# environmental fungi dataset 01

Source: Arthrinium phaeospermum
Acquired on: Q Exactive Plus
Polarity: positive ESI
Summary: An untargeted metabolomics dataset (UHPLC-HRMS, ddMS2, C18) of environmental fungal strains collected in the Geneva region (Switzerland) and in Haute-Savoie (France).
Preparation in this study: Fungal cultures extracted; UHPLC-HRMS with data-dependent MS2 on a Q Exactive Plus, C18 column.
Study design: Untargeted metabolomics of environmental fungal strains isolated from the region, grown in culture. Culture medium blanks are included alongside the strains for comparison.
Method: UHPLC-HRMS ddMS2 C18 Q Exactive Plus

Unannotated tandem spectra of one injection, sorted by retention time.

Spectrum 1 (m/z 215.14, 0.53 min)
<pre>
| 55.0551 | 42 |;
| 70.0659 | 257 |;
| 72.0816 | 635 |;
| 116.0710 | 1000 |;
| 215.1393 | 158 |
</pre>

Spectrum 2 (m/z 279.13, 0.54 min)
<pre>
| 70.0659 | 1000 |;
| 149.0235 | 233 |;
| 261.0872 | 66 |;
| 279.1342 | 296 |
</pre>

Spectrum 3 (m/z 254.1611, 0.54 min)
<pre>
| 70.0659 | 113 |;
| 98.0606 | 111 |;
| 125.0712 | 123 |;
| 167.1181 | 143 |;
| 194.1290 | 71 |;
| 195.1130 | 642 |;
| 237.1352 | 50 |;
| 254.1613 | 1000 |
</pre>

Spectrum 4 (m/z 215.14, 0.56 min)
<pre>
| 55.0551 | 52 |;
| 70.0659 | 248 |;
| 72.0815 | 618 |;
| 116.0709 | 1000 |;
| 215.1393 | 154 |
</pre>

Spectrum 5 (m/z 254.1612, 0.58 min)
<pre>
| 70.0659 | 102 |;
| 98.0605 | 82 |;
| 125.0711 | 96 |;
| 167.1179 | 120 |;
| 194.1291 | 57 |;
| 195.1129 | 554 |;
| 237.1346 | 44 |;
| 254.1612 | 1000 |
</pre>

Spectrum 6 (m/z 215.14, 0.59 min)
<pre>
| 55.0551 | 50 |;
| 70.0659 | 248 |;
| 72.0816 | 618 |;
| 116.0710 | 1000 |;
| 215.1393 | 166 |
</pre>

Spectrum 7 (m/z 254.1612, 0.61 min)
<pre>
| 70.0659 | 120 |;
| 98.0605 | 91 |;
| 125.0711 | 112 |;
| 167.1179 | 131 |;
| 194.1288 | 70 |;
| 195.1129 | 628 |;
| 237.1347 | 41 |;
| 254.1612 | 1000 |
</pre>

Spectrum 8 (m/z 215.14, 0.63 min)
<pre>
| 55.0551 | 45 |;
| 70.0659 | 234 |;
| 72.0816 | 630 |;
| 116.0710 | 1000 |;
| 215.1393 | 172 |
</pre>

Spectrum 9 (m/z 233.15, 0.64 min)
<pre>
| 56.0504 | 125 |;
| 74.0608 | 1000 |;
| 86.0971 | 336 |;
| 101.0715 | 48 |;
| 120.0811 | 52 |;
| 132.1020 | 319 |;
| 187.1442 | 323 |;
| 215.1393 | 86 |;
| 233.1497 | 285 |
</pre>

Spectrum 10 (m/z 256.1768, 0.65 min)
<pre>
| 60.0566 | 20 |;
| 70.0659 | 58 |;
| 71.0498 | 23 |;
| 72.0815 | 61 |;
| 84.0815 | 19 |;
| 98.0606 | 141 |;
| 99.0922 | 32 |;
| 124.1122 | 54 |;
| 127.0868 | 39 |;
| 152.1071 | 69 |;
| 169.1337 | 180 |;
| 197.1286 | 417 |;
| 239.1502 | 85 |;
| 256.1769 | 1000 |
</pre>

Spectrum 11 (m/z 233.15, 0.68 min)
<pre>
| 56.0504 | 140 |;
| 70.0659 | 76 |;
| 74.0608 | 1000 |;
| 84.0814 | 47 |;
| 86.0971 | 257 |;
| 120.0810 | 113 |;
| 132.1021 | 251 |;
| 187.1442 | 240 |;
| 215.1396 | 90 |;
| 233.1496 | 234 |
</pre>

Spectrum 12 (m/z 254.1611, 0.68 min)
<pre>
| 70.0659 | 143 |;
| 95.0611 | 30 |;
| 98.0605 | 99 |;
| 125.0711 | 117 |;
| 167.1181 | 142 |;
| 194.1291 | 77 |;
| 195.1129 | 654 |;
| 237.1346 | 42 |;
| 254.1612 | 1000 |
</pre>

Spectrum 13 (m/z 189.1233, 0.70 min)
<pre>
| 86.0970 | 1000 |;
| 132.1020 | 661 |;
| 143.1179 | 500 |;
| 189.1242 | 51 |
</pre>

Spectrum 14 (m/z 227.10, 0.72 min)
<pre>
| 70.0659 | 1000 |;
| 84.0451 | 581 |;
| 116.0710 | 455 |;
| 125.0711 | 40 |;
| 181.0972 | 502 |;
| 209.0921 | 886 |;
| 227.1026 | 317 |
</pre>

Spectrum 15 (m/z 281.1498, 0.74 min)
<pre>
| 55.0551 | 70 |;
| 72.0815 | 1000 |;
| 73.0475 | 166 |;
| 91.0587 | 226 |;
| 119.0494 | 93 |;
| 136.0758 | 548 |;
| 165.0548 | 40 |;
| 182.0812 | 156 |;
| 223.0276 | 52 |;
| 225.0427 | 94 |;
| 266.9991 | 525 |;
| 281.1502 | 177 |
</pre>

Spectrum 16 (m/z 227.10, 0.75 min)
<pre>
| 70.0659 | 1000 |;
| 84.0451 | 751 |;
| 116.0710 | 676 |;
| 181.0972 | 463 |;
| 209.0922 | 782 |;
| 227.1028 | 376 |
</pre>

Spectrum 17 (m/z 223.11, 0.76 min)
<pre>
| 70.0659 | 58 |;
| 72.0814 | 42 |;
| 73.0475 | 185 |;
| 91.0581 | 155 |;
| 103.0547 | 43 |;
| 120.0811 | 1000 |;
| 207.0317 | 188 |;
| 209.0115 | 812 |;
| 223.1085 | 44 |
</pre>

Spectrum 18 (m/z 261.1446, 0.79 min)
<pre>
| 56.0504 | 93 |;
| 70.0659 | 108 |;
| 84.0450 | 865 |;
| 84.0814 | 147 |;
| 86.0970 | 940 |;
| 87.1005 | 55 |;
| 102.0557 | 144 |;
| 129.1023 | 66 |;
| 132.1020 | 653 |;
| 136.0758 | 67 |;
| 148.0606 | 54 |;
| 197.1285 | 879 |;
| 225.1229 | 91 |;
| 243.1340 | 1000 |
</pre>

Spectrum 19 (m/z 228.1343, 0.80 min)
<pre>
| 85.0403 | 171 |;
| 86.0971 | 57 |;
| 113.0350 | 62 |;
| 113.1077 | 182 |;
| 141.1023 | 349 |;
| 169.0972 | 209 |;
| 211.1078 | 1000 |
</pre>

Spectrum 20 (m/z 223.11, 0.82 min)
<pre>
| 73.0475 | 139 |;
| 91.0579 | 117 |;
| 120.0810 | 1000 |;
| 207.0319 | 164 |;
| 209.0116 | 739 |;
| 223.1083 | 57 |
</pre>

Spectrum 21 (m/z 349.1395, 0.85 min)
<pre>
| 70.0657 | 43 |;
| 105.0702 | 50 |;
| 130.0653 | 328 |;
| 144.0806 | 161 |;
| 145.0764 | 90 |;
| 169.0764 | 51 |;
| 170.0601 | 197 |;
| 195.0917 | 76 |;
| 210.0911 | 178 |;
| 217.0981 | 87 |;
| 258.1125 | 62 |;
| 276.1231 | 176 |;
| 331.1289 | 1000 |;
| 349.1393 | 203 |
</pre>

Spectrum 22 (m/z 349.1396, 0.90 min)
<pre>
| 130.0653 | 369 |;
| 144.0807 | 184 |;
| 145.0760 | 93 |;
| 170.0598 | 159 |;
| 195.0914 | 65 |;
| 210.0913 | 218 |;
| 276.1233 | 188 |;
| 331.1290 | 1000 |;
| 349.1390 | 224 |
</pre>

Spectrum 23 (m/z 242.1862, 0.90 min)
<pre>
| 69.0707 | 64 |;
| 84.0815 | 260 |;
| 85.0403 | 139 |;
| 86.0971 | 209 |;
| 96.0812 | 41 |;
| 112.0761 | 105 |;
| 113.1076 | 109 |;
| 129.1024 | 56 |;
| 141.1023 | 168 |;
| 152.1434 | 81 |;
| 197.1648 | 139 |;
| 225.1598 | 1000 |;
| 242.1862 | 997 |
</pre>

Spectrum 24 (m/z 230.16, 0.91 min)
<pre>
| 70.0659 | 1000 |;
| 71.0692 | 469 |;
| 84.0815 | 63 |;
| 86.0971 | 77 |;
| 230.1581 | 388 |
</pre>

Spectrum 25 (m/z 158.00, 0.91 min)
<pre>
| 78.9977 | 148 |;
| 97.0081 | 488 |;
| 106.9924 | 277 |;
| 125.0027 | 1000 |;
| 139.0181 | 52 |
</pre>

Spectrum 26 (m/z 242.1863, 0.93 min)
<pre>
| 69.0707 | 37 |;
| 84.0814 | 211 |;
| 85.0403 | 104 |;
| 86.0971 | 156 |;
| 112.0761 | 88 |;
| 113.0349 | 41 |;
| 113.1077 | 135 |;
| 129.1024 | 54 |;
| 141.1023 | 160 |;
| 152.1432 | 63 |;
| 197.1648 | 126 |;
| 225.1598 | 931 |;
| 242.1863 | 1000 |
</pre>

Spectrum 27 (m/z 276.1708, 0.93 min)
<pre>
| 70.0658 | 36 |;
| 84.0814 | 261 |;
| 86.0970 | 43 |;
| 91.0548 | 355 |;
| 112.0760 | 56 |;
| 120.0810 | 254 |;
| 129.1024 | 71 |;
| 130.0652 | 40 |;
| 175.0865 | 111 |;
| 186.1278 | 45 |;
| 203.0818 | 58 |;
| 231.1496 | 88 |;
| 259.1442 | 874 |;
| 276.1708 | 1000 |
</pre>

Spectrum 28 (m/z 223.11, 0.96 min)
<pre>
| 73.0475 | 187 |;
| 91.0579 | 159 |;
| 120.0810 | 418 |;
| 166.0862 | 225 |;
| 177.1022 | 108 |;
| 192.9812 | 40 |;
| 207.0318 | 181 |;
| 209.0116 | 1000 |
</pre>

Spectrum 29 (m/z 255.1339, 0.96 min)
<pre>
| 82.0659 | 51 |;
| 84.0815 | 194 |;
| 94.0658 | 112 |;
| 120.0810 | 100 |;
| 148.1122 | 667 |;
| 158.0964 | 106 |;
| 175.1231 | 1000 |;
| 176.1071 | 63 |;
| 219.1131 | 78 |;
| 237.1235 | 128 |
</pre>

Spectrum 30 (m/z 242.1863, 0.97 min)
<pre>
| 69.0706 | 33 |;
| 84.0815 | 228 |;
| 85.0403 | 87 |;
| 86.0971 | 148 |;
| 112.0761 | 70 |;
| 113.0350 | 43 |;
| 113.1077 | 123 |;
| 129.1026 | 46 |;
| 141.1024 | 140 |;
| 152.1437 | 51 |;
| 197.1649 | 105 |;
| 225.1599 | 824 |;
| 242.1864 | 1000 |
</pre>

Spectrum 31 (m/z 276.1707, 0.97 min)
<pre>
| 84.0815 | 209 |;
| 91.0548 | 319 |;
| 112.0760 | 50 |;
| 120.0811 | 228 |;
| 129.1024 | 68 |;
| 130.0656 | 49 |;
| 175.0867 | 99 |;
| 186.1276 | 50 |;
| 203.0816 | 42 |;
| 231.1494 | 89 |;
| 259.1443 | 780 |;
| 276.1710 | 1000 |
</pre>

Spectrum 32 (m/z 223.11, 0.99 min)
<pre>
| 73.0476 | 195 |;
| 91.0580 | 133 |;
| 120.0811 | 1000 |;
| 166.0864 | 626 |;
| 177.1025 | 235 |;
| 191.0013 | 61 |;
| 207.0319 | 191 |;
| 209.0117 | 837 |;
| 223.1087 | 56 |
</pre>

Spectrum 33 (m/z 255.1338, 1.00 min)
<pre>
| 82.0659 | 53 |;
| 84.0815 | 184 |;
| 94.0657 | 112 |;
| 120.0811 | 66 |;
| 133.0887 | 48 |;
| 148.1122 | 687 |;
| 158.0966 | 107 |;
| 175.1232 | 1000 |;
| 176.1070 | 66 |;
| 219.1129 | 72 |;
| 237.1234 | 131 |
</pre>

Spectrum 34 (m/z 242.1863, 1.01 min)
<pre>
| 84.0815 | 202 |;
| 85.0404 | 83 |;
| 86.0970 | 137 |;
| 112.0761 | 60 |;
| 113.0349 | 41 |;
| 113.1078 | 128 |;
| 129.1026 | 44 |;
| 141.1024 | 146 |;
| 152.1433 | 44 |;
| 197.1651 | 122 |;
| 225.1599 | 875 |;
| 242.1864 | 1000 |
</pre>

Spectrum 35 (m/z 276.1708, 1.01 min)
<pre>
| 84.0815 | 235 |;
| 91.0548 | 350 |;
| 112.0761 | 67 |;
| 113.0350 | 34 |;
| 120.0811 | 241 |;
| 129.1024 | 66 |;
| 130.0653 | 66 |;
| 175.0866 | 114 |;
| 186.1280 | 51 |;
| 203.0815 | 45 |;
| 231.1493 | 102 |;
| 259.1443 | 859 |;
| 276.1708 | 1000 |
</pre>

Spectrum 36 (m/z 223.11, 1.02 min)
<pre>
| 73.0476 | 199 |;
| 91.0580 | 181 |;
| 120.0811 | 758 |;
| 166.0863 | 410 |;
| 177.1023 | 143 |;
| 191.0016 | 53 |;
| 207.0323 | 213 |;
| 209.0117 | 1000 |
</pre>

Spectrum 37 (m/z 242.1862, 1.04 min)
<pre>
| 69.0707 | 37 |;
| 84.0815 | 249 |;
| 85.0403 | 97 |;
| 86.0971 | 168 |;
| 112.0762 | 80 |;
| 113.0349 | 44 |;
| 113.1078 | 156 |;
| 129.1025 | 75 |;
| 141.1023 | 166 |;
| 152.1437 | 63 |;
| 197.1647 | 127 |;
| 225.1599 | 922 |;
| 242.1864 | 1000 |
</pre>

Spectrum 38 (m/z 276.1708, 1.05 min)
<pre>
| 70.0659 | 105 |;
| 83.0608 | 55 |;
| 84.0815 | 268 |;
| 91.0548 | 332 |;
| 112.0759 | 71 |;
| 120.0810 | 274 |;
| 129.1023 | 63 |;
| 130.0652 | 49 |;
| 175.0864 | 93 |;
| 186.1277 | 41 |;
| 203.0818 | 36 |;
| 231.1489 | 103 |;
| 259.1442 | 810 |;
| 276.1703 | 1000 |
</pre>

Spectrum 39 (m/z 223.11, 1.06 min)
<pre>
| 73.0476 | 210 |;
| 91.0580 | 215 |;
| 120.0811 | 374 |;
| 166.0863 | 169 |;
| 169.0350 | 42 |;
| 177.1024 | 68 |;
| 191.0011 | 56 |;
| 207.0318 | 222 |;
| 209.0116 | 1000 |
</pre>

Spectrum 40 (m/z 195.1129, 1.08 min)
<pre>
| 70.0659 | 514 |;
| 98.0605 | 246 |;
| 195.1128 | 1000 |
</pre>

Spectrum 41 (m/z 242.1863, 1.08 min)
<pre>
| 72.0815 | 37 |;
| 84.0814 | 222 |;
| 85.0403 | 83 |;
| 86.0971 | 196 |;
| 110.0719 | 39 |;
| 112.0762 | 60 |;
| 113.0351 | 40 |;
| 113.1077 | 133 |;
| 129.1024 | 67 |;
| 141.1023 | 148 |;
| 152.1434 | 48 |;
| 197.1649 | 123 |;
| 225.1598 | 874 |;
| 242.1863 | 1000 |
</pre>

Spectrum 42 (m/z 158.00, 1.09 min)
<pre>
| 78.9977 | 154 |;
| 97.0082 | 497 |;
| 106.9924 | 301 |;
| 125.0028 | 1000 |;
| 130.0653 | 62 |;
| 139.0183 | 51 |
</pre>

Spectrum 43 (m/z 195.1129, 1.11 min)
<pre>
| 70.0659 | 445 |;
| 98.0606 | 218 |;
| 195.1128 | 1000 |
</pre>

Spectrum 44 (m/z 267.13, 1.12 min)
<pre>
| 56.0503 | 135 |;
| 74.0608 | 1000 |;
| 120.0811 | 437 |;
| 166.0863 | 527 |;
| 221.1284 | 104 |;
| 249.1240 | 96 |
</pre>

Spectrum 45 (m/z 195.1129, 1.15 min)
<pre>
| 70.0659 | 423 |;
| 98.0605 | 201 |;
| 108.0812 | 19 |;
| 136.0476 | 25 |;
| 139.0176 | 19 |;
| 195.1126 | 1000 |
</pre>

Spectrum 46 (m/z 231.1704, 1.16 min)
<pre>
| 72.0815 | 311 |;
| 86.0971 | 1000 |;
| 185.1648 | 42 |;
| 231.1703 | 108 |
</pre>

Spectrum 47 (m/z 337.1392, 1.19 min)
<pre>
| 70.0659 | 297 |;
| 118.0654 | 398 |;
| 130.0651 | 445 |;
| 132.0810 | 261 |;
| 144.0809 | 343 |;
| 146.0599 | 572 |;
| 156.0808 | 265 |;
| 188.0711 | 815 |;
| 229.0970 | 742 |;
| 246.1126 | 265 |;
| 301.1197 | 407 |;
| 302.1024 | 598 |;
| 319.1287 | 1000 |;
| 337.1398 | 625 |
</pre>

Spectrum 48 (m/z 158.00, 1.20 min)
<pre>
| 78.9977 | 132 |;
| 97.0081 | 492 |;
| 106.9924 | 274 |;
| 125.0028 | 1000 |;
| 139.0181 | 45 |
</pre>

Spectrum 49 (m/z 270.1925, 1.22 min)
<pre>
| 60.0565 | 19 |;
| 70.0659 | 48 |;
| 71.0500 | 26 |;
| 85.0401 | 16 |;
| 86.0971 | 59 |;
| 98.0606 | 166 |;
| 113.1076 | 16 |;
| 138.1279 | 51 |;
| 141.1022 | 21 |;
| 166.1227 | 47 |;
| 183.1493 | 142 |;
| 211.1442 | 376 |;
| 253.1657 | 74 |;
| 270.1925 | 1000 |
</pre>

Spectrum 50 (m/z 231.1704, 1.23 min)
<pre>
| 72.0815 | 109 |;
| 86.0971 | 1000 |;
| 185.1648 | 43 |;
| 231.1705 | 103 |
</pre>

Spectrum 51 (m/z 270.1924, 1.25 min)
<pre>
| 60.0564 | 21 |;
| 70.0659 | 36 |;
| 71.0499 | 21 |;
| 85.0403 | 23 |;
| 86.0971 | 51 |;
| 98.0606 | 165 |;
| 113.1075 | 20 |;
| 138.1277 | 51 |;
| 141.1023 | 24 |;
| 166.1228 | 48 |;
| 183.1493 | 148 |;
| 211.1442 | 370 |;
| 253.1659 | 81 |;
| 270.1925 | 1000 |
</pre>

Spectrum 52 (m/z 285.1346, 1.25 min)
<pre>
| 70.0659 | 38 |;
| 72.0816 | 37 |;
| 81.0455 | 26 |;
| 82.0533 | 74 |;
| 83.0611 | 55 |;
| 93.0452 | 35 |;
| 110.0717 | 494 |;
| 120.0810 | 164 |;
| 166.0612 | 80 |;
| 212.1182 | 106 |;
| 257.1398 | 98 |;
| 268.1086 | 36 |;
| 268.9767 | 29 |;
| 285.1347 | 1000 |
</pre>

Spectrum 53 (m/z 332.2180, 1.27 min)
<pre>
| 69.0706 | 68 |;
| 72.0815 | 342 |;
| 84.0813 | 52 |;
| 86.0971 | 1000 |;
| 185.1650 | 407 |;
| 199.1808 | 98 |;
| 213.1598 | 470 |;
| 219.1338 | 48 |;
| 227.1753 | 107 |;
| 314.2069 | 90 |;
| 332.2186 | 66 |
</pre>

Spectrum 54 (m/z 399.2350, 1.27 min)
<pre>
| 60.0565 | 18 |;
| 69.0706 | 29 |;
| 70.0659 | 245 |;
| 84.0450 | 117 |;
| 86.0971 | 184 |;
| 112.0873 | 40 |;
| 116.0711 | 95 |;
| 124.0761 | 64 |;
| 129.0661 | 42 |;
| 158.0924 | 151 |;
| 175.1192 | 102 |;
| 197.1286 | 78 |;
| 315.1343 | 16 |;
| 399.2351 | 1000 |
</pre>

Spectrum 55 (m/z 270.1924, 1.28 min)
<pre>
| 60.0563 | 15 |;
| 70.0658 | 43 |;
| 85.0402 | 16 |;
| 86.0970 | 38 |;
| 98.0606 | 142 |;
| 110.0604 | 15 |;
| 113.1079 | 20 |;
| 138.1280 | 31 |;
| 141.1024 | 30 |;
| 166.1226 | 35 |;
| 183.1493 | 145 |;
| 211.1442 | 353 |;
| 253.1657 | 101 |;
| 270.1924 | 1000 |
</pre>

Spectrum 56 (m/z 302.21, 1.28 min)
<pre>
| 55.0552 | 65 |;
| 69.0706 | 40 |;
| 70.0659 | 40 |;
| 72.0815 | 748 |;
| 86.0971 | 1000 |;
| 112.0509 | 68 |;
| 152.0567 | 43 |;
| 185.1649 | 776 |;
| 189.1236 | 67 |;
| 203.1391 | 127 |;
| 213.1597 | 661 |;
| 302.2076 | 65 |
</pre>

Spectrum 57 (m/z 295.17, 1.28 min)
<pre>
| 69.0707 | 105 |;
| 84.0451 | 53 |;
| 86.0971 | 1000 |;
| 91.0582 | 50 |;
| 120.0810 | 90 |;
| 166.0861 | 57 |;
| 182.0811 | 96 |;
| 225.0429 | 112 |;
| 231.1128 | 47 |;
| 277.1187 | 67 |;
| 295.1658 | 119 |
</pre>

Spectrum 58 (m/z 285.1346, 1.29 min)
<pre>
| 70.0660 | 29 |;
| 72.0815 | 57 |;
| 81.0454 | 21 |;
| 82.0532 | 66 |;
| 83.0611 | 59 |;
| 93.0452 | 27 |;
| 95.0610 | 20 |;
| 110.0717 | 454 |;
| 120.0811 | 148 |;
| 166.0610 | 80 |;
| 212.1182 | 106 |;
| 257.1396 | 91 |;
| 268.1081 | 42 |;
| 285.1346 | 1000 |
</pre>

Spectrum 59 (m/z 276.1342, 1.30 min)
<pre>
| 70.0657 | 45 |;
| 84.0813 | 44 |;
| 88.0399 | 67 |;
| 120.0808 | 51 |;
| 130.0652 | 248 |;
| 132.0809 | 432 |;
| 142.0651 | 58 |;
| 144.0808 | 469 |;
| 159.0917 | 859 |;
| 170.0600 | 178 |;
| 247.9978 | 82 |;
| 259.1078 | 1000 |;
| 276.1341 | 143 |
</pre>

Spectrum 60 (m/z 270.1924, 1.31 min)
<pre>
| 60.0564 | 16 |;
| 70.0659 | 57 |;
| 71.0499 | 16 |;
| 86.0970 | 52 |;
| 98.0605 | 164 |;
| 110.0605 | 17 |;
| 113.1077 | 30 |;
| 138.1277 | 40 |;
| 141.1025 | 28 |;
| 166.1223 | 37 |;
| 183.1493 | 161 |;
| 211.1441 | 375 |;
| 253.1657 | 81 |;
| 270.1924 | 1000 |
</pre>

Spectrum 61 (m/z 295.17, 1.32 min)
<pre>
| 69.0706 | 107 |;
| 86.0971 | 1000 |;
| 91.0582 | 43 |;
| 120.0810 | 62 |;
| 136.0758 | 41 |;
| 182.0814 | 83 |;
| 225.0428 | 98 |
</pre>

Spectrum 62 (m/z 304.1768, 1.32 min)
<pre>
| 65.8815 | 20 |;
| 70.0659 | 44 |;
| 91.0548 | 113 |;
| 98.0606 | 192 |;
| 120.0810 | 98 |;
| 130.0650 | 27 |;
| 172.1120 | 35 |;
| 175.0866 | 25 |;
| 200.1070 | 84 |;
| 217.1339 | 103 |;
| 244.1442 | 28 |;
| 245.1285 | 401 |;
| 287.1501 | 86 |;
| 304.1767 | 1000 |
</pre>

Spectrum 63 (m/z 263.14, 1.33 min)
<pre>
| 69.0707 | 87 |;
| 86.0971 | 1000 |;
| 150.0584 | 117 |;
| 246.0955 | 109 |;
| 263.1424 | 86 |
</pre>

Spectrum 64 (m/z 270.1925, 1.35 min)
<pre>
| 70.0659 | 69 |;
| 86.0971 | 58 |;
| 98.0605 | 143 |;
| 110.0604 | 22 |;
| 112.0873 | 19 |;
| 113.1077 | 24 |;
| 138.1278 | 34 |;
| 141.1023 | 26 |;
| 166.1226 | 29 |;
| 183.1492 | 140 |;
| 211.1440 | 342 |;
| 242.1976 | 32 |;
| 253.1658 | 81 |;
| 270.1924 | 1000 |
</pre>

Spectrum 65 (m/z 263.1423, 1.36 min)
<pre>
| 69.0706 | 91 |;
| 70.0659 | 255 |;
| 86.0971 | 1000 |;
| 150.0584 | 133 |;
| 246.0954 | 61 |;
| 263.1408 | 148 |
</pre>

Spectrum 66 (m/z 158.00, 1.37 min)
<pre>
| 78.9977 | 173 |;
| 97.0081 | 495 |;
| 106.9923 | 285 |;
| 125.0027 | 1000 |;
| 139.0182 | 62 |
</pre>

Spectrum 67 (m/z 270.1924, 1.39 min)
<pre>
| 70.0659 | 150 |;
| 84.0813 | 25 |;
| 86.0970 | 85 |;
| 98.0605 | 184 |;
| 113.1076 | 22 |;
| 138.1280 | 48 |;
| 141.1022 | 28 |;
| 157.1086 | 31 |;
| 166.1228 | 28 |;
| 183.1493 | 154 |;
| 211.1441 | 363 |;
| 242.1972 | 48 |;
| 253.1658 | 71 |;
| 270.1924 | 1000 |
</pre>

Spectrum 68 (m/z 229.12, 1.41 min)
<pre>
| 70.0659 | 237 |;
| 86.0971 | 611 |;
| 116.0709 | 1000 |;
| 211.1077 | 48 |
</pre>

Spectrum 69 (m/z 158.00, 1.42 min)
<pre>
| 78.9977 | 156 |;
| 97.0081 | 477 |;
| 106.9923 | 270 |;
| 125.0027 | 1000 |;
| 139.0183 | 49 |
</pre>

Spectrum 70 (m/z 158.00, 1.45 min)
<pre>
| 78.9977 | 139 |;
| 97.0081 | 515 |;
| 106.9924 | 269 |;
| 125.0027 | 1000 |;
| 139.0184 | 48 |
</pre>

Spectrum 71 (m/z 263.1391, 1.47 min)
<pre>
| 70.0659 | 1000 |;
| 86.0970 | 107 |;
| 263.1390 | 238 |
</pre>

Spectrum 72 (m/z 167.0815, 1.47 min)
<pre>
| 84.9603 | 43 |;
| 108.0686 | 52 |;
| 121.0762 | 412 |;
| 122.0840 | 152 |;
| 139.0182 | 30 |;
| 149.0235 | 35 |;
| 149.0710 | 260 |;
| 167.0815 | 1000 |
</pre>

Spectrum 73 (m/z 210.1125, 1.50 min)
<pre>
| 70.0658 | 58 |;
| 95.0495 | 36 |;
| 96.0448 | 81 |;
| 99.0444 | 53 |;
| 116.9662 | 41 |;
| 120.0808 | 28 |;
| 137.0961 | 35 |;
| 138.0549 | 48 |;
| 158.9767 | 42 |;
| 165.0910 | 192 |;
| 168.1019 | 106 |;
| 192.1016 | 90 |;
| 193.0859 | 564 |;
| 210.1124 | 1000 |
</pre>

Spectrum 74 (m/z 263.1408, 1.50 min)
<pre>
| 70.0659 | 1000 |;
| 86.0970 | 718 |;
| 150.0583 | 154 |;
| 263.1396 | 321 |
</pre>

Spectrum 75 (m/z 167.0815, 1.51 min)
<pre>
| 84.9603 | 75 |;
| 102.9706 | 22 |;
| 108.0685 | 49 |;
| 121.0762 | 357 |;
| 122.0840 | 120 |;
| 123.0918 | 17 |;
| 139.0180 | 32 |;
| 149.0234 | 52 |;
| 149.0709 | 228 |;
| 167.0814 | 1000 |
</pre>

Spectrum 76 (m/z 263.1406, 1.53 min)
<pre>
| 70.0659 | 1000 |;
| 86.0970 | 439 |;
| 150.0584 | 87 |;
| 263.1398 | 289 |
</pre>

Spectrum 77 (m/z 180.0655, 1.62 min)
<pre>
| 72.0815 | 47 |;
| 84.0814 | 100 |;
| 86.0970 | 64 |;
| 94.0656 | 1000 |;
| 95.0496 | 50 |;
| 121.0650 | 550 |;
| 136.0757 | 140 |;
| 138.0549 | 90 |;
| 138.0913 | 54 |;
| 162.0549 | 93 |;
| 180.0654 | 570 |
</pre>

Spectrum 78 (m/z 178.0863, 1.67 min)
<pre>
| 58.0659 | 89 |;
| 91.0548 | 168 |;
| 115.0544 | 63 |;
| 117.0574 | 56 |;
| 118.0653 | 78 |;
| 119.0493 | 170 |;
| 132.0444 | 228 |;
| 132.0808 | 387 |;
| 142.0651 | 89 |;
| 160.0756 | 1000 |;
| 178.0863 | 197 |
</pre>

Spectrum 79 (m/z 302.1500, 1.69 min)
<pre>
| 70.0659 | 1000 |;
| 86.0970 | 220 |;
| 188.0705 | 51 |;
| 199.1806 | 76 |;
| 205.0973 | 62 |;
| 227.1752 | 51 |;
| 302.1497 | 428 |
</pre>

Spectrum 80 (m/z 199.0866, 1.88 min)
<pre>
| 86.0970 | 41 |;
| 100.0761 | 65 |;
| 154.0651 | 141 |;
| 181.0759 | 1000 |;
| 199.0865 | 889 |
</pre>

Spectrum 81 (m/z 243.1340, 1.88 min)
<pre>
| 84.0450 | 967 |;
| 86.0970 | 1000 |;
| 129.0660 | 67 |;
| 132.1020 | 695 |;
| 141.0659 | 58 |;
| 197.1284 | 762 |;
| 225.1232 | 42 |;
| 243.1340 | 237 |
</pre>

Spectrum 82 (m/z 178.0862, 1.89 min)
<pre>
| 118.0653 | 55 |;
| 132.0444 | 146 |;
| 132.0808 | 248 |;
| 142.0651 | 76 |;
| 160.0756 | 1000 |;
| 178.0862 | 202 |
</pre>

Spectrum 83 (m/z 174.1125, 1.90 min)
<pre>
| 86.0970 | 1000 |;
| 128.1071 | 250 |;
| 132.1019 | 299 |
</pre>

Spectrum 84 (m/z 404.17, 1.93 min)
<pre>
| 57.0707 | 84 |;
| 65.0393 | 44 |;
| 67.0550 | 635 |;
| 70.0658 | 42 |;
| 84.0814 | 44 |;
| 85.0654 | 292 |;
| 95.0499 | 193 |;
| 113.0600 | 1000 |;
| 404.1716 | 49 |
</pre>

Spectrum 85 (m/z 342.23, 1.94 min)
<pre>
| 55.0551 | 67 |;
| 69.0706 | 66 |;
| 70.0659 | 501 |;
| 72.0815 | 748 |;
| 84.0815 | 58 |;
| 86.0971 | 1000 |;
| 116.0709 | 668 |;
| 129.1025 | 49 |;
| 157.0972 | 47 |;
| 183.1494 | 72 |;
| 199.1807 | 373 |;
| 227.1754 | 404 |;
| 297.1924 | 62 |;
| 342.2276 | 207 |
</pre>

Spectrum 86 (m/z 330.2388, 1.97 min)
<pre>
| 69.0707 | 76 |;
| 70.0659 | 107 |;
| 72.0815 | 511 |;
| 86.0970 | 1000 |;
| 116.0708 | 48 |;
| 185.1648 | 598 |;
| 213.1596 | 677 |;
| 217.1544 | 95 |;
| 330.2391 | 85 |
</pre>

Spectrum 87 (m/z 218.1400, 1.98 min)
<pre>
| 69.0706 | 114 |;
| 150.0774 | 1000 |;
| 162.0772 | 105 |;
| 218.1399 | 701 |
</pre>

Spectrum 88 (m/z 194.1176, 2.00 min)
<pre>
| 58.0659 | 92 |;
| 82.0656 | 48 |;
| 103.0547 | 45 |;
| 107.0494 | 85 |;
| 120.0809 | 1000 |;
| 135.0441 | 310 |;
| 148.1119 | 67 |;
| 166.1225 | 93 |;
| 170.9729 | 59 |;
| 194.1174 | 719 |
</pre>

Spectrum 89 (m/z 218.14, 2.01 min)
<pre>
| 69.0706 | 121 |;
| 70.0658 | 56 |;
| 86.0970 | 114 |;
| 120.0810 | 41 |;
| 150.0774 | 1000 |;
| 162.0773 | 108 |;
| 218.1398 | 722 |
</pre>

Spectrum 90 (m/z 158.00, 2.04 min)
<pre>
| 78.9977 | 139 |;
| 97.0081 | 460 |;
| 106.9924 | 274 |;
| 125.0027 | 1000 |;
| 139.0182 | 45 |
</pre>

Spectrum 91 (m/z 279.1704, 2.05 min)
<pre>
| 69.0706 | 95 |;
| 86.0970 | 1000 |;
| 120.0810 | 157 |;
| 149.0234 | 56 |;
| 166.0862 | 70 |;
| 279.1701 | 105 |
</pre>
